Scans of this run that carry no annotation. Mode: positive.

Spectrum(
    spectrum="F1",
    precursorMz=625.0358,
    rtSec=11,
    msms={477.989: 5, 540.006: 13, 622.029: 100, 623.032: 19}
)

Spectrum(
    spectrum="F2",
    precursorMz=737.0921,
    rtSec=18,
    msms={116.070: 29, 622.029: 100, 623.031: 14}
)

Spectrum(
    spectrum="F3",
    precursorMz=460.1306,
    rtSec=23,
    msms={86.096: 52, 87.098: 5, 132.101: 100, 133.060: 6, 133.104: 6, 148.972: 42, 166.982: 35, 167.984: 4, 192.065: 4, 293.013: 6}
)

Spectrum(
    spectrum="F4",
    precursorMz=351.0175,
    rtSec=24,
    msms={148.972: 18, 166.983: 36, 174.148: 23, 175.152: 21, 176.153: 4, 188.964: 13, 204.928: 5, 270.069: 15, 271.076: 4, 351.017: 100}
)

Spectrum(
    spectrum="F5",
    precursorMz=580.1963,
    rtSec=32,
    msms={185.098: 35, 238.020: 9, 357.089: 10, 416.164: 18, 446.172: 6, 493.126: 7, 536.207: 100, 537.211: 25, 538.206: 10, 580.195: 44}
)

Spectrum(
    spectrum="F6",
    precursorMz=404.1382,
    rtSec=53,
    msms={126.023: 40, 127.032: 10, 170.075: 27, 185.097: 100, 186.100: 22, 229.089: 17, 310.092: 17, 343.069: 11, 369.163: 9, 402.150: 12}
)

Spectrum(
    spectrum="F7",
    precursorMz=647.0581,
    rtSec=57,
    msms={335.022: 100, 336.025: 10, 337.021: 11}
)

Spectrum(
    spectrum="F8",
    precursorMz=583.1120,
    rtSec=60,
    msms={185.099: 13, 268.125: 6, 315.077: 7, 374.152: 26, 418.143: 9, 536.208: 17, 537.207: 9, 558.015: 9, 580.202: 8, 583.112: 100}
)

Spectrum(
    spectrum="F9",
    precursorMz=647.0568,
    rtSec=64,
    msms={335.022: 100, 336.024: 12, 337.019: 10}
)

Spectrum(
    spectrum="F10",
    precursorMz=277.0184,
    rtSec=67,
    msms={81.033: 4, 97.027: 13, 104.982: 100, 105.982: 4, 106.978: 6, 109.027: 7, 127.037: 14, 132.976: 8}
)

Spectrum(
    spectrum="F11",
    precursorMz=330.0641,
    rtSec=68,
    msms={97.027: 31, 104.981: 100, 109.027: 38, 127.036: 70, 132.975: 55, 145.047: 26, 150.986: 20, 199.057: 13, 230.943: 40, 248.954: 27}
)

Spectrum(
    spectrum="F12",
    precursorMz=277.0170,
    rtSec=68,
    msms={97.027: 18, 99.043: 5, 104.981: 100, 106.977: 7, 109.027: 10, 127.037: 12, 132.976: 8}
)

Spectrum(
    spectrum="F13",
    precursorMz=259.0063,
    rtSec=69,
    msms={81.033: 14, 104.981: 100, 106.977: 10, 109.026: 31, 110.031: 5, 127.037: 19, 132.975: 5, 181.048: 11}
)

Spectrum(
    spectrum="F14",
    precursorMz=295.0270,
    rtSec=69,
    msms={85.027: 8, 104.981: 100, 105.983: 4, 106.977: 8, 109.027: 5, 127.037: 21, 132.976: 17, 136.060: 83, 150.986: 7}
)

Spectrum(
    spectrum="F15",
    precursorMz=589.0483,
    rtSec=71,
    msms={97.027: 11, 104.981: 41, 109.027: 32, 127.037: 100, 132.975: 57, 145.048: 10, 150.986: 40, 259.006: 14, 277.016: 23, 295.027: 11}
)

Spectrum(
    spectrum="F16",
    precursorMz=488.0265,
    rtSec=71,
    msms={104.980: 24, 194.006: 21, 230.942: 40, 248.952: 37, 290.962: 54, 302.002: 32, 332.011: 100, 333.008: 30, 380.924: 26, 398.931: 21}
)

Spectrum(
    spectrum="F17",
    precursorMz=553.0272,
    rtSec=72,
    msms={81.032: 11, 104.981: 71, 109.027: 62, 127.038: 79, 132.976: 100, 133.976: 11, 136.060: 31, 259.006: 85, 260.008: 13, 335.021: 28}
)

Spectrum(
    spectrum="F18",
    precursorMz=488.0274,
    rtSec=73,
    msms={136.058: 26, 184.999: 21, 230.945: 34, 248.955: 26, 290.963: 39, 301.998: 19, 323.005: 24, 332.011: 100, 333.009: 25, 380.922: 20}
)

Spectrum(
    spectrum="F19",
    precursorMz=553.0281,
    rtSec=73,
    msms={104.981: 98, 109.027: 100, 111.044: 10, 127.037: 92, 132.976: 99, 136.060: 31, 235.056: 11, 259.007: 44, 277.018: 9, 335.021: 23}
)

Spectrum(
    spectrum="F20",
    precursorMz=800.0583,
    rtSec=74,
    msms={323.006: 9, 332.011: 100, 333.011: 24, 334.008: 4}
)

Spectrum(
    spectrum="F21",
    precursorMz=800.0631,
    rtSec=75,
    msms={323.007: 13, 332.012: 100, 333.011: 30}
)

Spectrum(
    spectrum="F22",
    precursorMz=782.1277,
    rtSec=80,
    msms={144.080: 100, 145.083: 16, 161.105: 15, 162.110: 6, 622.033: 19}
)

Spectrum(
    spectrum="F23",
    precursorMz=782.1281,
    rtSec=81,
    msms={144.079: 100, 145.084: 7, 161.106: 17, 162.110: 5, 622.030: 27}
)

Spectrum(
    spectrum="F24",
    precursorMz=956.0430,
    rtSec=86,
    msms={332.012: 47, 333.015: 13, 335.020: 100, 336.025: 16, 337.019: 5, 488.030: 15, 644.005: 13}
)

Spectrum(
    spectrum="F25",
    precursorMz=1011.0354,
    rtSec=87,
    msms={290.965: 69, 335.021: 72, 350.987: 42, 386.964: 27, 482.957: 69, 500.968: 75, 542.979: 100, 602.995: 44, 698.992: 43, 700.990: 26}
)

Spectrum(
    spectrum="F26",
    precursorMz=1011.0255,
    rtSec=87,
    msms={290.965: 100, 335.018: 55, 350.983: 61, 404.971: 28, 482.955: 69, 500.964: 69, 542.978: 64, 602.997: 59, 698.989: 30, 700.989: 24}
)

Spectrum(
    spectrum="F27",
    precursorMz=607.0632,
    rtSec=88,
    msms={85.027: 11, 104.981: 34, 109.027: 25, 127.037: 100, 132.976: 66, 150.986: 58, 259.006: 23, 277.018: 32, 295.027: 36, 295.111: 12}
)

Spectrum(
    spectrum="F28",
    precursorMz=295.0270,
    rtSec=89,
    msms={81.032: 6, 85.027: 7, 104.981: 100, 105.983: 5, 106.977: 9, 109.026: 5, 127.037: 23, 132.975: 19, 150.986: 7}
)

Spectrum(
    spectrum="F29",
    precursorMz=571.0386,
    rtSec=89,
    msms={97.028: 13, 104.982: 73, 106.976: 13, 109.027: 52, 127.037: 97, 132.976: 100, 150.986: 26, 181.046: 8, 259.004: 51, 277.021: 9}
)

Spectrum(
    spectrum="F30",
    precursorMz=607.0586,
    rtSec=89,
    msms={104.981: 31, 109.027: 24, 127.037: 100, 132.975: 63, 145.047: 10, 150.986: 60, 259.007: 35, 277.015: 36, 295.028: 42, 295.115: 9}
)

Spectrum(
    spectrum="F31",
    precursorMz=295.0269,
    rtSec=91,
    msms={85.027: 8, 104.981: 100, 105.983: 4, 106.977: 7, 127.037: 23, 132.976: 22, 150.986: 4}
)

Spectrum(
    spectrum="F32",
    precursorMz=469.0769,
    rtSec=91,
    msms={109.026: 2, 335.018: 2, 391.116: 18, 392.125: 1, 469.076: 100}
)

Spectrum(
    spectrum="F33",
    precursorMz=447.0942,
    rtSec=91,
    msms={97.027: 15, 99.043: 12, 104.980: 49, 109.027: 34, 127.037: 100, 132.100: 10, 132.975: 71, 145.046: 15, 150.986: 42, 277.017: 27}
)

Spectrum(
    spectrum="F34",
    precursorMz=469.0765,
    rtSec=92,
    msms={127.035: 1, 144.077: 2, 157.082: 1, 335.027: 2, 391.120: 18, 392.121: 2, 469.076: 100}
)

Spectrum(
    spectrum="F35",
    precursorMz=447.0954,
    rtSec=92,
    msms={85.027: 13, 104.981: 65, 109.027: 55, 117.052: 23, 127.037: 100, 132.975: 68, 145.048: 15, 150.985: 52, 199.057: 12, 277.017: 23}
)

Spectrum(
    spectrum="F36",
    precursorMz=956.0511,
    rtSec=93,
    msms={332.011: 100, 333.010: 25, 335.019: 39, 336.021: 6, 488.026: 36, 488.527: 15, 489.026: 14, 489.528: 7, 644.009: 5}
)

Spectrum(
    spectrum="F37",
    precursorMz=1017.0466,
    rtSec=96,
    msms={80.947: 16, 290.965: 23, 335.022: 81, 337.019: 11, 392.979: 100, 393.981: 16, 394.979: 32, 482.958: 14, 483.959: 9, 542.980: 9}
)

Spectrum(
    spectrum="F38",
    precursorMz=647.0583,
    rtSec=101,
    msms={335.022: 100, 336.026: 15, 337.020: 10}
)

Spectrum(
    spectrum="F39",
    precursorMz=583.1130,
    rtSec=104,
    msms={147.056: 6, 163.047: 4, 267.120: 10, 268.132: 5, 269.139: 8, 270.136: 6, 558.018: 26, 559.025: 5, 583.113: 100}
)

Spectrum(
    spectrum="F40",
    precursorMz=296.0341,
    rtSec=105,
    msms={85.028: 7, 104.982: 100, 105.984: 6, 123.080: 7, 127.037: 30, 128.042: 8, 132.977: 17, 150.987: 6, 199.060: 9, 237.111: 7}
)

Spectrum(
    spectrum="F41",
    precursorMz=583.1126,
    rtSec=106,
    msms={163.039: 13, 209.079: 5, 237.106: 5, 267.121: 17, 268.126: 5, 455.987: 6, 475.985: 7, 558.018: 37, 583.112: 100}
)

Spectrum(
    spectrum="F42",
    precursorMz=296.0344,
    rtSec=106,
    msms={85.028: 13, 104.982: 100, 106.977: 9, 109.027: 12, 127.037: 23, 132.976: 14, 150.987: 11, 163.037: 7, 199.059: 8, 237.108: 7}
)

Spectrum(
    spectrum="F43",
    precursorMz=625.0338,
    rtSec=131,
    msms={477.989: 4, 540.006: 12, 622.029: 100, 623.032: 18}
)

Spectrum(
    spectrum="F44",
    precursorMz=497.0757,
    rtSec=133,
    msms={185.039: 34, 203.049: 26, 237.105: 4, 260.063: 4, 267.116: 5, 335.022: 100, 336.025: 8, 337.023: 9, 497.073: 96}
)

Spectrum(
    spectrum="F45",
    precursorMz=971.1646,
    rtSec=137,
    msms={185.041: 6, 335.026: 10, 349.090: 62, 350.092: 10, 351.097: 5, 497.073: 100, 498.080: 15, 499.077: 13}
)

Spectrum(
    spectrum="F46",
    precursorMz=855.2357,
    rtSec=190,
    msms={233.082: 8, 299.051: 74, 300.055: 9, 461.105: 100, 462.108: 30, 465.179: 9}
)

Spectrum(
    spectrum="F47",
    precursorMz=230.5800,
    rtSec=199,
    msms={126.024: 13, 127.032: 7, 151.039: 16, 170.073: 12, 185.097: 11, 190.061: 11, 191.067: 5, 217.049: 100, 218.052: 9, 221.023: 5}
)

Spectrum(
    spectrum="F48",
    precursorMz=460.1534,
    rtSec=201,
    msms={126.022: 6, 185.097: 100, 186.096: 7, 191.067: 7, 299.051: 10, 315.076: 10, 331.068: 6, 416.165: 23, 457.206: 6, 460.154: 8}
)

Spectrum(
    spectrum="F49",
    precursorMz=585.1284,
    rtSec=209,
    msms={177.055: 7, 217.048: 4, 271.082: 5, 323.151: 6, 423.077: 8, 475.991: 8, 525.115: 5, 558.014: 34, 559.026: 6, 585.128: 100}
)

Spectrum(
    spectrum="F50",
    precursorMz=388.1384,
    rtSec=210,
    msms={149.024: 8, 177.058: 6, 189.055: 23, 193.049: 11, 217.048: 100, 218.052: 14, 243.026: 8, 259.058: 13, 301.068: 18, 335.091: 8}
)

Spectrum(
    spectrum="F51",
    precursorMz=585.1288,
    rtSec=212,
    msms={273.078: 2, 303.043: 2, 336.031: 2, 337.041: 3, 423.076: 37, 424.082: 10, 425.072: 6, 558.017: 13, 559.015: 2, 585.129: 100}
)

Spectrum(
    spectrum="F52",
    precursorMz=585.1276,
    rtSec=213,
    msms={271.081: 4, 337.040: 2, 413.981: 2, 423.075: 14, 424.081: 2, 475.994: 2, 525.096: 3, 558.018: 8, 569.128: 3, 585.128: 100}
)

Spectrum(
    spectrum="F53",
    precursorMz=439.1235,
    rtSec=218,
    msms={217.049: 100, 218.052: 17, 233.081: 42, 234.084: 5, 277.071: 44, 278.074: 8}
)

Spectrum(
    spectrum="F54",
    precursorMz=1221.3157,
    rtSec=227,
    msms={303.049: 100, 304.053: 15, 465.102: 17, 466.106: 4}
)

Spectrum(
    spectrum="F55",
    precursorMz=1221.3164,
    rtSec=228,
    msms={303.049: 100, 304.052: 15, 465.102: 18}
)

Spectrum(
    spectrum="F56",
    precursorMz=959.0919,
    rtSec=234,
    msms={255.207: 3, 259.011: 4, 277.023: 7, 295.028: 4, 487.092: 3, 488.041: 3, 633.143: 4, 959.091: 100}
)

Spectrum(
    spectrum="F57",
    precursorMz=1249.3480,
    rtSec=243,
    msms={317.065: 100, 318.069: 18, 479.118: 12}
)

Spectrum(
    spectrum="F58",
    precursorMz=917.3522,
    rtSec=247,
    msms={181.120: 24, 397.310: 35, 415.320: 69, 416.323: 22, 577.373: 47, 578.379: 23, 657.331: 100, 658.336: 43, 737.287: 56, 738.289: 23}
)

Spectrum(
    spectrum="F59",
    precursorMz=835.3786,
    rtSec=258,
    msms={181.121: 50, 395.294: 49, 413.303: 80, 414.312: 32, 415.320: 67, 575.359: 65, 576.359: 35, 655.317: 100, 656.319: 42, 657.329: 79}
)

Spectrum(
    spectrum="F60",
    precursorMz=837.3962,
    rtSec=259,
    msms={181.123: 22, 215.179: 19, 397.310: 30, 413.305: 18, 415.320: 100, 416.324: 36, 577.373: 44, 578.377: 19, 657.331: 72, 658.334: 31}
)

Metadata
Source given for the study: food metagenome
Instrument: maXis
Material: food and beverage
Extract: ethanol
Method: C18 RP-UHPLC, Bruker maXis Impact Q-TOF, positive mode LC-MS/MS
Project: Global Foodomics dataset 3500
